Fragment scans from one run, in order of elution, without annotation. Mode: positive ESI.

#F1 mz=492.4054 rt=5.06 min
#, M/Z, RelativeIntensity
1, 102.1289, 100
2, 492.4005, 61
3, 475.3036, 54
4, 363.1738, 49
5, 419.2328, 41
6, 475.2855, 24
7, 307.1090, 23
8, 251.0472, 22
9, 475.3757, 15
10, 460.3905, 7

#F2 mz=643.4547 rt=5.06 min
#, M/Z, RelativeIntensity
1, 626.4101, 100
2, 643.4522, 77
3, 590.4860, 50
4, 508.4059, 15
5, 369.3553, 12
6, 313.2718, 12
7, 468.3825, 12
8, 506.3544, 11
9, 412.3351, 9
10, 507.4107, 7

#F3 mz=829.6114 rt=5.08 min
#, M/Z, RelativeIntensity
1, 829.6060, 100
2, 811.5971, 66
3, 184.0724, 11
4, 765.5063, 3

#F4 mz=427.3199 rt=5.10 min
#, M/Z, RelativeIntensity
1, 427.3192, 100
2, 233.1530, 95
3, 371.2552, 28
4, 221.1519, 28
5, 239.1648, 18
6, 410.4230, 12
7, 409.3661, 11
8, 371.2856, 8
9, 177.0873, 7
10, 313.1852, 7

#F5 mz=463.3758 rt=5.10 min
#, M/Z, RelativeIntensity
1, 463.3748, 100
2, 445.3701, 42
3, 399.3649, 20
4, 177.0880, 17
5, 427.3510, 14
6, 446.1242, 12
7, 430.0971, 12
8, 417.3765, 10
9, 137.0626, 8
10, 342.0223, 7

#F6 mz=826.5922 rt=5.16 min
#, M/Z, RelativeIntensity
1, 808.5846, 100
2, 826.5905, 66
3, 184.0736, 19

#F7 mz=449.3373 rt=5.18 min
#, M/Z, RelativeIntensity
1, 449.3401, 100
2, 59.0629, 86
3, 393.0841, 13
4, 337.0172, 7
5, 351.1823, 6

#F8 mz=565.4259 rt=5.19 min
#, M/Z, RelativeIntensity
1, 383.3312, 100
2, 565.4210, 23

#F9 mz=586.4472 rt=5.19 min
#, M/Z, RelativeIntensity
1, 367.3372, 100
2, 586.4505, 47
3, 551.4045, 46
4, 385.3477, 45
5, 569.4147, 22
6, 369.3528, 19
7, 213.1625, 8
8, 370.2538, 7
9, 426.3029, 5
10, 367.3643, 5

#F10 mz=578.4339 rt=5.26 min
#, M/Z, RelativeIntensity
1, 578.4385, 100
2, 367.3372, 23
3, 543.4366, 12
4, 385.3481, 11
5, 59.0625, 9
6, 518.4362, 6
7, 159.1058, 5
8, 525.4858, 4
9, 371.3421, 3
10, 384.3357, 2

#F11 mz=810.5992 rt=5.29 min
#, M/Z, RelativeIntensity
1, 810.5963, 100
2, 792.5867, 59
3, 184.0730, 18

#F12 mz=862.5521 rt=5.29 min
#, M/Z, RelativeIntensity
1, 786.5865, 100
2, 803.4737, 69
3, 802.5048, 53
4, 184.0746, 51
5, 844.6042, 46
6, 785.5983, 45
7, 804.6141, 44
8, 844.5651, 34
9, 679.5396, 32
10, 827.6031, 29

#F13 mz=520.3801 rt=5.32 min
#, M/Z, RelativeIntensity
1, 369.3504, 100
2, 520.3771, 24
3, 152.0377, 17
4, 503.3857, 8
5, 161.1323, 6
6, 243.2103, 6
7, 108.0474, 5
8, 259.2495, 5
9, 147.1197, 4

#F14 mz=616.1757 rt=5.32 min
#, M/Z, RelativeIntensity
1, 616.1785, 100
2, 369.3515, 14
3, 557.1640, 14
4, 506.3540, 2
5, 369.3731, 2
6, 333.1672, 1
7, 614.1894, 1
8, 498.1282, 1

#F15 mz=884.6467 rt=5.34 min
#, M/Z, RelativeIntensity
1, 808.5836, 100
2, 826.5947, 72
3, 884.6444, 31
4, 184.0731, 13
5, 866.5978, 6
6, 825.5161, 6

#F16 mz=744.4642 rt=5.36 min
#, M/Z, RelativeIntensity
1, 219.1736, 100
2, 688.3934, 49
3, 632.3293, 40
4, 744.4585, 30
5, 369.3507, 12
6, 184.0710, 12
7, 727.5353, 10
8, 709.5384, 8
9, 726.5261, 7
10, 163.1118, 6

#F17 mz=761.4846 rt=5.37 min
#, M/Z, RelativeIntensity
1, 219.1740, 100
2, 761.4832, 81
3, 688.3929, 41
4, 632.3308, 39
5, 744.4564, 26
6, 576.2659, 7
7, 520.2031, 7
8, 163.1117, 6

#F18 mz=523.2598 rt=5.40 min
#, M/Z, RelativeIntensity
1, 523.2608, 100
2, 159.0813, 31
3, 215.0856, 8
4, 159.0204, 8
5, 253.1204, 6
6, 107.0486, 4
7, 131.0845, 3
8, 144.0614, 3
9, 141.0674, 2
10, 131.0514, 2

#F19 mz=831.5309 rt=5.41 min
#, M/Z, RelativeIntensity
1, 831.5270, 100
2, 786.5034, 55
3, 813.6106, 18
4, 219.1740, 8
5, 568.3345, 6
6, 184.0738, 4
7, 350.1716, 4

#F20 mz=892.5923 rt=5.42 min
#, M/Z, RelativeIntensity
1, 892.5860, 100
2, 800.5167, 25
3, 219.1758, 11
4, 565.3484, 5
5, 874.6209, 4
6, 783.5010, 4
7, 220.1761, 4
8, 633.3358, 3
9, 799.4960, 2
10, 347.1790, 2

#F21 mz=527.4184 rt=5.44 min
#, M/Z, RelativeIntensity
1, 369.3504, 100
2, 527.4227, 22
3, 159.0782, 15
4, 469.3324, 6
5, 215.1761, 4

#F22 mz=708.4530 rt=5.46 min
#, M/Z, RelativeIntensity
1, 708.4456, 100
2, 88.1128, 12
3, 690.3781, 10
4, 184.0741, 4
5, 621.3579, 4
6, 621.3312, 3
7, 525.5106, 3
8, 690.5495, 3
9, 649.4990, 3
10, 391.2785, 2

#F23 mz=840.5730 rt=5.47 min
#, M/Z, RelativeIntensity
1, 840.5812, 100
2, 822.6004, 27
3, 184.0740, 12
4, 432.3574, 9
5, 433.3565, 7
6, 431.3561, 7
7, 780.5551, 6
8, 805.5851, 2
9, 393.2288, 1

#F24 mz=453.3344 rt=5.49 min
#, M/Z, RelativeIntensity
1, 453.3333, 100
2, 187.0371, 26
3, 435.3742, 4

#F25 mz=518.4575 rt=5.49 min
#, M/Z, RelativeIntensity
1, 518.4565, 100
2, 88.1133, 41
3, 431.3533, 18
4, 367.3373, 15
5, 385.3471, 10

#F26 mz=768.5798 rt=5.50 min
#, M/Z, RelativeIntensity
1, 768.5712, 100
2, 369.3517, 76
3, 383.3308, 24
4, 733.5413, 20
5, 751.5569, 16
6, 367.3370, 12
7, 365.1975, 9
8, 347.1881, 8
9, 383.2080, 7
10, 750.5423, 6

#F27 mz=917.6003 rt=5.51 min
#, M/Z, RelativeIntensity
1, 917.5988, 100
2, 470.3678, 23
3, 219.1738, 23
4, 471.3721, 20
5, 524.2757, 18
6, 469.3631, 17
7, 468.2095, 10
8, 217.1617, 8
9, 631.3286, 8
10, 826.5299, 6

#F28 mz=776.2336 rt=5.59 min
#, M/Z, RelativeIntensity
1, 776.2303, 100
2, 371.1005, 40
3, 355.0694, 35
4, 445.1212, 21
5, 429.0881, 20
6, 503.1045, 15
7, 741.1897, 15
8, 281.0522, 12
9, 341.0161, 11
10, 297.0814, 5

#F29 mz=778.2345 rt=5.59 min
#, M/Z, RelativeIntensity
1, 778.2263, 100
2, 355.0673, 14
3, 371.1018, 13
4, 373.0965, 13
5, 357.0696, 12
6, 743.1870, 12
7, 447.1194, 11
8, 505.1044, 9
9, 372.1048, 9
10, 356.0713, 7

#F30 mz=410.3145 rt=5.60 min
#, M/Z, RelativeIntensity
1, 149.0244, 100
2, 410.3184, 60
3, 393.2307, 47
4, 393.2938, 46
5, 339.2347, 37
6, 395.2936, 31
7, 150.0253, 30
8, 167.0407, 21
9, 151.0280, 16
10, 261.1519, 15

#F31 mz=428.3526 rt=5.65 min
#, M/Z, RelativeIntensity
1, 187.0745, 100
2, 428.3483, 81
3, 299.2033, 77
4, 243.1427, 61
5, 355.2661, 31
6, 185.1183, 21
7, 186.1181, 14
8, 109.1021, 12
9, 411.3797, 9
10, 88.1136, 8

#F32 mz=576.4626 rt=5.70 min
#, M/Z, RelativeIntensity
1, 369.3518, 100
2, 541.4265, 15
3, 576.4604, 13

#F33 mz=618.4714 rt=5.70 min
#, M/Z, RelativeIntensity
1, 369.3510, 100
2, 88.1114, 5

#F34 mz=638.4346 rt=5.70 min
#, M/Z, RelativeIntensity
1, 621.3120, 100
2, 638.4354, 59
3, 509.1855, 24
4, 565.2487, 21
5, 88.1132, 11
6, 453.1253, 7
7, 223.0521, 5
8, 603.4988, 4

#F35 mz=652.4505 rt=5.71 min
#, M/Z, RelativeIntensity
1, 635.3643, 100
2, 617.5119, 70
3, 369.3470, 42
4, 599.5029, 36
5, 102.1295, 27
6, 339.2851, 24
7, 599.4568, 7
8, 335.2569, 7
9, 243.2113, 6
10, 217.2036, 5

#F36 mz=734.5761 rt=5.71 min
#, M/Z, RelativeIntensity
1, 572.5238, 100
2, 734.5680, 87
3, 554.5109, 64
4, 383.3272, 17
5, 282.2777, 11
6, 536.5001, 9
7, 384.3359, 8
8, 616.1818, 6
9, 300.2915, 5
10, 184.0715, 4

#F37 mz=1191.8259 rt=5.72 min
#, M/Z, RelativeIntensity
1, 801.5510, 100
2, 219.1751, 25
3, 784.5239, 11
4, 1191.8325, 6

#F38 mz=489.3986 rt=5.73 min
#, M/Z, RelativeIntensity
1, 489.3962, 100
2, 429.3736, 80
3, 177.0913, 13
4, 165.0915, 5
5, 131.0854, 5
6, 191.1438, 5
7, 149.0960, 4
8, 331.2606, 3
9, 233.1530, 3

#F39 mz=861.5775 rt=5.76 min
#, M/Z, RelativeIntensity
1, 861.5800, 100
2, 219.1743, 35
3, 631.3245, 26
4, 801.5411, 26
5, 844.5507, 16
6, 687.3889, 13
7, 524.2849, 12
8, 770.5124, 12
9, 519.2091, 11
10, 743.4488, 9

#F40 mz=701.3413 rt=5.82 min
#, M/Z, RelativeIntensity
1, 184.0724, 100
2, 370.3485, 37
3, 683.5394, 34
4, 383.3417, 25
5, 369.3458, 25
6, 184.0835, 22
7, 666.5217, 17

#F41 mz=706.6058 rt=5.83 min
#, M/Z, RelativeIntensity
1, 184.0734, 100
2, 185.0759, 41
3, 186.0783, 32
4, 187.0802, 6
5, 688.5743, 5
6, 703.5696, 4

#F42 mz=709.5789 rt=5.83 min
#, M/Z, RelativeIntensity
1, 709.5822, 100
2, 650.5101, 27
3, 526.5162, 11
4, 520.5081, 2
5, 502.5011, 2
6, 526.5469, 2
7, 707.3288, 2
8, 184.0750, 1
9, 525.4977, 1

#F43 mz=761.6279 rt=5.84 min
#, M/Z, RelativeIntensity
1, 703.5739, 100
2, 184.0730, 27
3, 761.6198, 15

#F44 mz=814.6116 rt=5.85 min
#, M/Z, RelativeIntensity
1, 756.5511, 100
2, 814.6053, 44
3, 184.0736, 14
4, 796.6158, 7

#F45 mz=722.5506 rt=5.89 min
#, M/Z, RelativeIntensity
1, 722.5486, 100
2, 520.5085, 7
3, 502.4979, 7
4, 693.0125, 6
5, 682.4528, 2
6, 184.0740, 2
7, 280.2639, 2
8, 462.7972, 1
9, 264.2707, 1
10, 693.5153, 1

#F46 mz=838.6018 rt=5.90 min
#, M/Z, RelativeIntensity
1, 780.5524, 100
2, 184.0734, 13
3, 820.6214, 10

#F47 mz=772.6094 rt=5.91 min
#, M/Z, RelativeIntensity
1, 369.3510, 100
2, 184.0738, 33
3, 744.5525, 30
4, 745.5563, 26
5, 719.5583, 19
6, 701.5476, 11
7, 367.3359, 6
8, 683.5409, 5
9, 333.2055, 5
10, 601.4540, 5

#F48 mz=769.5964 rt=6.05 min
#, M/Z, RelativeIntensity
1, 370.3555, 100
2, 184.0739, 86
3, 369.3523, 85
4, 751.5482, 30
5, 752.5537, 16
6, 185.0768, 12
7, 368.3397, 10
8, 734.5417, 10
9, 367.3342, 9
10, 384.3343, 9

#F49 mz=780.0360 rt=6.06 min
#, M/Z, RelativeIntensity
1, 184.0734, 100
2, 369.3511, 8
3, 744.6213, 6
4, 370.3571, 5
5, 762.5645, 4

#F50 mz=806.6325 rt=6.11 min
#, M/Z, RelativeIntensity
1, 184.0743, 100
2, 803.9819, 22
3, 125.0008, 8
4, 496.3415, 6
5, 184.9630, 5

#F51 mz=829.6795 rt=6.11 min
#, M/Z, RelativeIntensity
1, 770.4805, 100
2, 829.6799, 99
3, 646.4867, 86
4, 184.0732, 28
5, 806.5643, 15
6, 769.4882, 13
7, 645.4833, 10
8, 624.5068, 9
9, 771.5739, 6
10, 811.6008, 5

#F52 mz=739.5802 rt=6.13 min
#, M/Z, RelativeIntensity
1, 739.5697, 100
2, 680.4985, 30
3, 556.5059, 18
4, 368.3397, 7
5, 367.3367, 5
6, 686.5551, 1

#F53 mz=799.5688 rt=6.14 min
#, M/Z, RelativeIntensity
1, 739.5718, 100
2, 680.5021, 19
3, 392.2913, 19
4, 781.5641, 17
5, 391.2846, 16
6, 556.5145, 5
7, 184.0720, 5
8, 770.5790, 5
9, 369.3519, 5
10, 370.3597, 4

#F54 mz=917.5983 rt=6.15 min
#, M/Z, RelativeIntensity
1, 917.6019, 100
2, 799.5120, 45
3, 219.1740, 22
4, 743.4536, 11
5, 564.3459, 11
6, 362.1726, 4
7, 525.2851, 4
8, 217.1597, 4
9, 686.3813, 3
10, 742.4359, 3

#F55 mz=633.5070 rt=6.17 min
#, M/Z, RelativeIntensity
1, 615.4999, 100
2, 633.5065, 63
3, 370.3503, 48
4, 369.3514, 44
5, 616.1784, 17
6, 277.2174, 14
7, 616.4555, 13
8, 339.2828, 13
9, 109.1032, 5
10, 147.1145, 4

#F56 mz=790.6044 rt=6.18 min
#, M/Z, RelativeIntensity
1, 732.5529, 100
2, 184.0731, 54
3, 782.5688, 44
4, 369.3527, 40
5, 404.3922, 13
6, 370.3549, 10
7, 371.3568, 6

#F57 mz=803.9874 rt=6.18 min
#, M/Z, RelativeIntensity
1, 783.5717, 100
2, 782.5671, 99
3, 184.0735, 57
4, 784.5760, 25
5, 745.4766, 6
6, 621.4851, 6
7, 185.0767, 5

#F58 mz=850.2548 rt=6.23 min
#, M/Z, RelativeIntensity
1, 850.2507, 100
2, 355.0703, 42
3, 371.1027, 29
4, 445.1199, 19
5, 429.0879, 15
6, 815.2139, 14
7, 782.5676, 12
8, 341.0190, 9
9, 281.0508, 7
10, 503.1048, 6

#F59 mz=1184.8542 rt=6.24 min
#, M/Z, RelativeIntensity
1, 782.5652, 100
2, 758.5582, 59
3, 804.5470, 54
4, 783.5613, 40
5, 758.5875, 30
6, 805.5349, 22
7, 1136.8354, 22
8, 792.5723, 21
9, 805.5662, 19
10, 784.5739, 15

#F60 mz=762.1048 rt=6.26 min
#, M/Z, RelativeIntensity
1, 184.0739, 100
2, 185.0770, 40
3, 186.0784, 29
4, 758.5655, 9
5, 125.0000, 4
6, 187.0811, 4

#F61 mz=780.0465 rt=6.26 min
#, M/Z, RelativeIntensity
1, 759.5729, 100
2, 758.5706, 78
3, 184.0743, 48
4, 760.5762, 41
5, 185.0768, 6

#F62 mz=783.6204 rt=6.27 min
#, M/Z, RelativeIntensity
1, 184.0745, 100
2, 185.0772, 43
3, 781.0598, 19
4, 125.0010, 8

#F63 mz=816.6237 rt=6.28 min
#, M/Z, RelativeIntensity
1, 758.5691, 100
2, 816.6207, 23
3, 184.0737, 15

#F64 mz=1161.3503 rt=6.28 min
#, M/Z, RelativeIntensity
1, 782.5706, 100
2, 758.5688, 61
3, 1161.3420, 15
4, 783.5729, 11
5, 759.5694, 10
6, 184.0741, 8
7, 780.5547, 6
8, 781.5596, 5

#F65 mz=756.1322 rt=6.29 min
#, M/Z, RelativeIntensity
1, 184.0723, 100
2, 369.3524, 25
3, 370.3588, 22
4, 367.3317, 7
5, 703.5572, 7
6, 185.0757, 5

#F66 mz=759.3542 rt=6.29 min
#, M/Z, RelativeIntensity
1, 184.0736, 100
2, 185.0762, 32
3, 757.1364, 16
4, 125.0006, 10
5, 184.9626, 6
6, 86.0983, 5

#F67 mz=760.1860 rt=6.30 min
#, M/Z, RelativeIntensity
1, 184.0736, 100
2, 185.0764, 36
3, 186.0781, 9
4, 125.0003, 7

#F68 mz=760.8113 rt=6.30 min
#, M/Z, RelativeIntensity
1, 184.0736, 100
2, 185.0762, 57
3, 186.0779, 35
4, 758.1349, 17
5, 125.0005, 8

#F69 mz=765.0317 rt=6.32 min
#, M/Z, RelativeIntensity
1, 579.5354, 100
2, 580.5386, 27

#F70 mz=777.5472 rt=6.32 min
#, M/Z, RelativeIntensity
1, 777.5458, 100
2, 502.3280, 14
3, 478.3287, 12
4, 575.5046, 7
5, 649.4235, 5
6, 758.5686, 4
7, 737.4489, 3
8, 760.5747, 2
9, 759.5657, 2
10, 184.0728, 2

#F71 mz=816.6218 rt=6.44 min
#, M/Z, RelativeIntensity
1, 758.5687, 100
2, 184.0735, 13

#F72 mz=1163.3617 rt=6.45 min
#, M/Z, RelativeIntensity
1, 784.5845, 100
2, 758.5673, 55
3, 785.5873, 23
4, 759.5729, 16
5, 184.0732, 9
6, 782.5705, 6
7, 786.5946, 5

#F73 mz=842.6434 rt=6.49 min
#, M/Z, RelativeIntensity
1, 784.5843, 100
2, 842.6339, 26
3, 184.0735, 12

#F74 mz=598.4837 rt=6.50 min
#, M/Z, RelativeIntensity
1, 598.4788, 100
2, 538.4244, 35
3, 369.3519, 27
4, 230.1393, 4
5, 170.0790, 4
6, 152.0728, 3
7, 581.4457, 3
8, 147.1156, 3
9, 563.4655, 2
10, 203.1785, 2

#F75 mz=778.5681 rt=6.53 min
#, M/Z, RelativeIntensity
1, 778.5781, 100
2, 369.3531, 30
3, 579.5365, 17
4, 184.0737, 8
5, 731.6096, 8
6, 743.5627, 6
7, 725.5514, 4
8, 761.5718, 3
9, 772.5841, 2
10, 707.5378, 2

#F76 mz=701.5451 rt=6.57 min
#, M/Z, RelativeIntensity
1, 701.5531, 100
2, 369.3529, 25
3, 383.3303, 17
4, 684.5273, 9
5, 683.5414, 6
6, 184.0720, 6
7, 370.3518, 5
8, 333.2033, 5
9, 367.3354, 3
10, 317.2080, 3

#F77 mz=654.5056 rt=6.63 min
#, M/Z, RelativeIntensity
1, 369.3512, 100
2, 654.5117, 52
3, 619.5309, 28
4, 637.2990, 10
5, 601.5131, 9
6, 341.3070, 8
7, 335.2549, 7
8, 370.3568, 6
9, 601.5358, 5
10, 243.2019, 5

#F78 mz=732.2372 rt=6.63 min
#, M/Z, RelativeIntensity
1, 184.0732, 100
2, 185.0766, 9

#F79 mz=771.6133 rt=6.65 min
#, M/Z, RelativeIntensity
1, 370.3549, 100
2, 369.3524, 79
3, 184.0738, 55
4, 760.5833, 31
5, 185.0767, 17
6, 736.5558, 12
7, 186.0776, 11
8, 723.4852, 7
9, 761.6011, 6
10, 368.2191, 6

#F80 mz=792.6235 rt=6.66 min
#, M/Z, RelativeIntensity
1, 734.5691, 100
2, 184.0737, 88

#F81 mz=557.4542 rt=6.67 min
#, M/Z, RelativeIntensity
1, 369.3535, 100
2, 557.4496, 67
3, 370.3602, 14
4, 385.3486, 13
5, 539.5163, 7
6, 243.2307, 6
7, 189.1678, 5
8, 497.2109, 5
9, 147.1180, 4

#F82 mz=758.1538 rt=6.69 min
#, M/Z, RelativeIntensity
1, 184.0740, 100

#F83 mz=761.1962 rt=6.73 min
#, M/Z, RelativeIntensity
1, 184.0734, 100
2, 185.0760, 19
3, 125.0000, 7
4, 759.1453, 5

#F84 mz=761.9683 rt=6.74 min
#, M/Z, RelativeIntensity
1, 184.0734, 100
2, 185.0761, 39
3, 759.1462, 14
4, 125.0001, 8

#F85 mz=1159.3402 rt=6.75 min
#, M/Z, RelativeIntensity
1, 1159.3513, 100
2, 761.5908, 55
3, 760.5853, 40
4, 762.5914, 34
5, 763.5924, 12
6, 184.0730, 5
7, 764.5918, 3
8, 779.5646, 3

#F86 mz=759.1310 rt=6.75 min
#, M/Z, RelativeIntensity
1, 184.0738, 100
2, 185.0776, 9
3, 370.3549, 8
4, 371.3547, 5
5, 369.3555, 4

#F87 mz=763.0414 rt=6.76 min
#, M/Z, RelativeIntensity
1, 184.0743, 100
2, 185.0769, 33
3, 186.0785, 14

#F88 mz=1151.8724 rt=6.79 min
#, M/Z, RelativeIntensity
1, 761.5872, 100
2, 760.5836, 98
3, 1151.8613, 57
4, 782.5709, 36
5, 783.5675, 17
6, 786.6023, 16
7, 184.0756, 6
8, 748.5852, 5
9, 787.5962, 5
10, 762.5845, 4

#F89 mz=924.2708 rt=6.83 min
#, M/Z, RelativeIntensity
1, 924.2732, 100
2, 355.0701, 26
3, 371.1022, 23
4, 429.0905, 19
5, 445.1210, 12
6, 341.0208, 8
7, 889.2202, 6
8, 889.2504, 5
9, 281.0507, 4
10, 503.1118, 4

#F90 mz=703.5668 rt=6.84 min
#, M/Z, RelativeIntensity
1, 703.5703, 100
2, 369.3554, 42
3, 184.0740, 27
4, 685.5642, 8
5, 562.5272, 7
6, 335.2205, 5
7, 370.3526, 5
8, 317.2141, 3
9, 372.1011, 3
10, 161.1322, 2

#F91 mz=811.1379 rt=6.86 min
#, M/Z, RelativeIntensity
1, 184.0740, 100
2, 185.0767, 12
3, 125.0006, 8
4, 807.9936, 5
5, 808.9938, 4

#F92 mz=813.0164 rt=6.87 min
#, M/Z, RelativeIntensity
1, 184.0741, 100
2, 185.0772, 45
3, 186.0784, 19
4, 809.9982, 11
5, 125.0004, 5

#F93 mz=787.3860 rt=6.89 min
#, M/Z, RelativeIntensity
1, 184.0737, 100
2, 185.0762, 34
3, 785.0756, 20
4, 125.0007, 8
5, 184.9630, 6
6, 525.3739, 4

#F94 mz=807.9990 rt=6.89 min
#, M/Z, RelativeIntensity
1, 787.6038, 100
2, 786.6005, 88
3, 184.0737, 41
4, 788.6076, 25
5, 185.0766, 5

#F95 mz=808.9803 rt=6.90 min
#, M/Z, RelativeIntensity
1, 787.5999, 100
2, 184.0740, 93
3, 788.6065, 87
4, 749.5106, 67
5, 625.5164, 53
6, 786.5976, 51
7, 789.6079, 39
8, 185.0769, 15
9, 603.5353, 12
10, 750.5079, 7

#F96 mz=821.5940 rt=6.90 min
#, M/Z, RelativeIntensity
1, 810.5972, 100
2, 184.0730, 96
3, 812.6102, 65
4, 787.6094, 55
5, 813.6177, 47
6, 788.6166, 45
7, 786.5970, 36
8, 811.5986, 26
9, 185.0769, 24
10, 814.6109, 22

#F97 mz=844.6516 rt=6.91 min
#, M/Z, RelativeIntensity
1, 786.5989, 100
2, 844.6506, 19
3, 184.0730, 11

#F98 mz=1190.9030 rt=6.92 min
#, M/Z, RelativeIntensity
1, 786.5994, 100
2, 810.6008, 47
3, 808.5789, 17
4, 1190.8877, 14
5, 787.6019, 11
6, 809.5851, 10
7, 184.0735, 6

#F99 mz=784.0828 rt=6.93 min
#, M/Z, RelativeIntensity
1, 184.0728, 100
2, 369.3516, 11
3, 185.0763, 7
4, 762.5967, 6
5, 761.5859, 5
6, 763.6134, 4

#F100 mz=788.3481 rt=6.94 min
#, M/Z, RelativeIntensity
1, 184.0738, 100
2, 185.0768, 46
3, 186.0782, 19
4, 786.0729, 11
5, 125.0002, 5

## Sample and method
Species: Rattus norvegicus
Time: 52 weeks of diet
Feeding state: Fed
Method: reversed phase LC-QTOF
Material: plasma
Treatment: caloric restriction 40%
Genotype: low capacity runner
Title: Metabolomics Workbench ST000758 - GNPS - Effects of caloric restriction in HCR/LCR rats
